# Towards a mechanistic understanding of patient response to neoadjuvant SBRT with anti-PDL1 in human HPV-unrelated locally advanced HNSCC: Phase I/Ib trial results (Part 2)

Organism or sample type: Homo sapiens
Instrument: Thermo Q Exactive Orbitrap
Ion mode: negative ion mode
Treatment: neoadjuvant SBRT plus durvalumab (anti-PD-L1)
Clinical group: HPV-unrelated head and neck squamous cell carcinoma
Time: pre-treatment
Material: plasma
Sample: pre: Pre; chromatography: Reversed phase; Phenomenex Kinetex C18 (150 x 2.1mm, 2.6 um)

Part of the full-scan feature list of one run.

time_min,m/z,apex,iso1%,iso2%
0.59,96.959,1.5e7,-,-
0.59,284.033,4.8e6,10,-
0.59,659.068,2.4e6,26,7
0.59,329.532,1.5e6,-,-
0.59,165.008,1.3e6,21,-
0.59,289.068,9.8e5,9,-
0.59,352.997,6.6e5,-,-
0.59,98.954,6.2e5,-,-
0.59,168.005,4.3e5,-,-
0.59,207.014,4.3e5,-,-
0.59,254.981,3.5e5,-,-
0.59,268.055,3.5e5,-,-
0.59,254.993,3.3e5,-,-
0.59,183.516,3.0e5,-,-
0.59,256.001,2.5e5,-,-
0.59,240.043,2.2e5,-,-
0.59,212.958,2.0e5,-,-
0.59,283.025,1.9e5,-,-
0.59,651.078,1.9e5,56,-
0.59,98.963,1.8e5,-,-
0.59,387.035,1.7e5,-,-
0.60,494.049,9.7e5,40,-
0.60,486.060,4.9e5,47,-
0.61,233.077,1.8e6,12,-
0.61,426.997,8.1e5,-,-
0.61,644.092,3.6e5,52,-
0.61,86.023,2.8e5,-,-
0.61,545.105,2.6e5,-,-
0.61,521.057,1.8e5,-,-
0.61,973.126,1.8e5,52,-
0.61,184.985,1.8e5,-,-
0.61,173.008,9.5e5,-,-
0.62,757.043,3.1e5,-,-
0.62,215.067,8.6e6,8,-
0.62,427.007,2.2e6,-,-
0.62,134.893,1.8e6,-,-
0.62,133.013,1.2e6,-,-
0.62,111.007,8.6e5,-,-
0.62,198.839,5.6e5,-,-
0.62,194.946,5.3e5,-,-
